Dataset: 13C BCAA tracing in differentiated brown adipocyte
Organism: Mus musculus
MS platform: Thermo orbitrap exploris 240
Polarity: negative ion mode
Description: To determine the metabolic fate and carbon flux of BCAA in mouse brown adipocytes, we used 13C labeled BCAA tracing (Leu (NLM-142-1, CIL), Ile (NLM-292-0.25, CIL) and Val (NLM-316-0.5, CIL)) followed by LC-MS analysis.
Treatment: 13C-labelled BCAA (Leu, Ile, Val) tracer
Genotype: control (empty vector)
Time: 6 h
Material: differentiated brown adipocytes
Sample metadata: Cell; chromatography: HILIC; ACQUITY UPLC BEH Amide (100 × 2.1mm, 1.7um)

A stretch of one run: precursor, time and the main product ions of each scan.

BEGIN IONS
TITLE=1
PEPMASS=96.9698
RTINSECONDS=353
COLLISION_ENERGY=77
50.0791 37
78.9590 100
END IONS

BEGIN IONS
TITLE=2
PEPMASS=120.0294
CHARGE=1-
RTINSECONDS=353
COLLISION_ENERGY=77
45.0258 3
57.0257 5
58.0290 6
61.9883 9
75.0362 100
76.0396 98
120.0294 16
END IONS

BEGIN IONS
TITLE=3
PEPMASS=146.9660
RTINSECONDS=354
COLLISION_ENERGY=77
45.9935 4
46.9700 3
54.9291 2
59.0138 3
61.9883 100
82.0186 2
92.0196 2
97.9073 2
103.9570 3
END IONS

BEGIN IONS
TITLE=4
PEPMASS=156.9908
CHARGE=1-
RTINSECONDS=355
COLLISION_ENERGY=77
59.0139 100
END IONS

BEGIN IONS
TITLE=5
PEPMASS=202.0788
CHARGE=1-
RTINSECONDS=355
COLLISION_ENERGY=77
58.0567 5
59.0139 100
60.0630 4
61.0183 5
68.9619 5
79.9939 5
100.8876 5
121.0887 12
121.1385 5
184.9017 5
END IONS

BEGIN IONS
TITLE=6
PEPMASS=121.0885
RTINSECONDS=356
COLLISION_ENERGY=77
121.0297 7
121.0886 100
END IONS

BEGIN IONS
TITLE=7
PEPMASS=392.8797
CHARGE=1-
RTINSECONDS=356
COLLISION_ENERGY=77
59.0139 100
156.9909 21
END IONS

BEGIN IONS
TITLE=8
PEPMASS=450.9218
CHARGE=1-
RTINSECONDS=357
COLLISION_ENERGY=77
59.0138 100
156.9908 52
END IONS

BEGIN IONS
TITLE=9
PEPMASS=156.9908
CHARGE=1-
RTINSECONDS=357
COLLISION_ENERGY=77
59.0139 100
61.0181 6
END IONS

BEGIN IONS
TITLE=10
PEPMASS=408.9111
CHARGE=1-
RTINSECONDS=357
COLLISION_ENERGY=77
59.0138 100
156.9908 34
END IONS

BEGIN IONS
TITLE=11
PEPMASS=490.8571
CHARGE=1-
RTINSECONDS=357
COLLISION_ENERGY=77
59.0139 100
156.9909 43
294.9035 6
END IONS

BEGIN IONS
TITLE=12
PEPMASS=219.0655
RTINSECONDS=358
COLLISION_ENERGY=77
59.0139 6
121.0886 100
END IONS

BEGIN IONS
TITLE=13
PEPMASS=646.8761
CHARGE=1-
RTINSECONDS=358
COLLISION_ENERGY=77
156.9908 100
END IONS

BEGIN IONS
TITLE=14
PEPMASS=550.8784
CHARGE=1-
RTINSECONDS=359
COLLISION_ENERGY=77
59.0139 97
156.9909 100
158.9887 20
END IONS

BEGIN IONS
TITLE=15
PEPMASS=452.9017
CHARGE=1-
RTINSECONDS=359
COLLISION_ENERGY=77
59.0139 100
156.9909 40
158.9889 12
END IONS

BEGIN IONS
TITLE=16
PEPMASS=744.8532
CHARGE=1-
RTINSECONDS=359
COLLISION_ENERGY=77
156.9909 100
254.9680 4
294.9032 2
END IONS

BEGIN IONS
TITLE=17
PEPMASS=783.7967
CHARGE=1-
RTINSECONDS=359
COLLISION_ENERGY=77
156.9908 100
236.8613 7
294.9031 79
334.8383 4
392.8796 44
432.8145 3
530.7923 4
END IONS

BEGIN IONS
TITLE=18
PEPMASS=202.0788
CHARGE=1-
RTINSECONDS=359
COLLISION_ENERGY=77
59.0139 100
63.0342 5
78.0105 5
109.0279 6
121.0889 18
133.0559 5
134.0377 6
END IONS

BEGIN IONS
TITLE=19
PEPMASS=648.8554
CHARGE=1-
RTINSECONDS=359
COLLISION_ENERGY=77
132.9819 2
156.9909 100
158.9888 16
256.9381 2
294.9035 5
END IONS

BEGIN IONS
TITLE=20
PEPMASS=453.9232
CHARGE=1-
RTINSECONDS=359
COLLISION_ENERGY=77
59.0139 100
60.0172 22
61.9884 23
81.0536 2
156.9909 32
157.9942 17
158.9890 10
159.9660 3
159.9926 6
END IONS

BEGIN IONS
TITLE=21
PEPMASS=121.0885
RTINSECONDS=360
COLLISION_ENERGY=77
78.9669 1
121.0886 100
END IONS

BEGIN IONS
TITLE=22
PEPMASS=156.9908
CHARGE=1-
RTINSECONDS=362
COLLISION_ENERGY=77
59.0139 100
END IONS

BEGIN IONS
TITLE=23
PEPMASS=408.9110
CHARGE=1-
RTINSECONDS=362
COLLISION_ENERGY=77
59.0139 100
72.9931 3
147.8498 2
156.9910 37
222.2037 3
236.8610 4
390.8018 2
END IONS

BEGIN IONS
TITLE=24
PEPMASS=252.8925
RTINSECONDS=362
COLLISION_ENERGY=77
59.0139 100
END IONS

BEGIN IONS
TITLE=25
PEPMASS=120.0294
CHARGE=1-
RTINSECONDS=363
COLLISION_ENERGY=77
45.0257 5
55.9429 4
57.0258 7
58.0291 6
75.0362 93
76.0396 100
76.9700 4
80.9214 3
92.9213 3
120.0298 9
END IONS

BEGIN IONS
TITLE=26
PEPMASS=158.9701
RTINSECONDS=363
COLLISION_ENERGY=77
59.0139 100
60.9931 2
61.0181 5
114.9200 2
END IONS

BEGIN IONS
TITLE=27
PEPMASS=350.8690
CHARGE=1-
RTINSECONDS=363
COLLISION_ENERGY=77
59.0139 100
156.9909 9
END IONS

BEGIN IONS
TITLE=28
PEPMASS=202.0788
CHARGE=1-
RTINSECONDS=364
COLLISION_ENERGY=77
59.0139 100
61.9885 10
85.8715 6
106.0255 6
150.1264 5
159.0339 7
END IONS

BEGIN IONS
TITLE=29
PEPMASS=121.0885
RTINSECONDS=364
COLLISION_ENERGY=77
76.0396 2
121.0886 100
END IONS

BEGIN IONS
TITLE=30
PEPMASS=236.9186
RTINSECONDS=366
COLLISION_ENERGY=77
59.0138 100
59.9853 16
72.9697 17
87.0090 4
95.9859 4
99.0066 6
116.9284 8
122.0249 2
130.9388 9
194.9818 3
END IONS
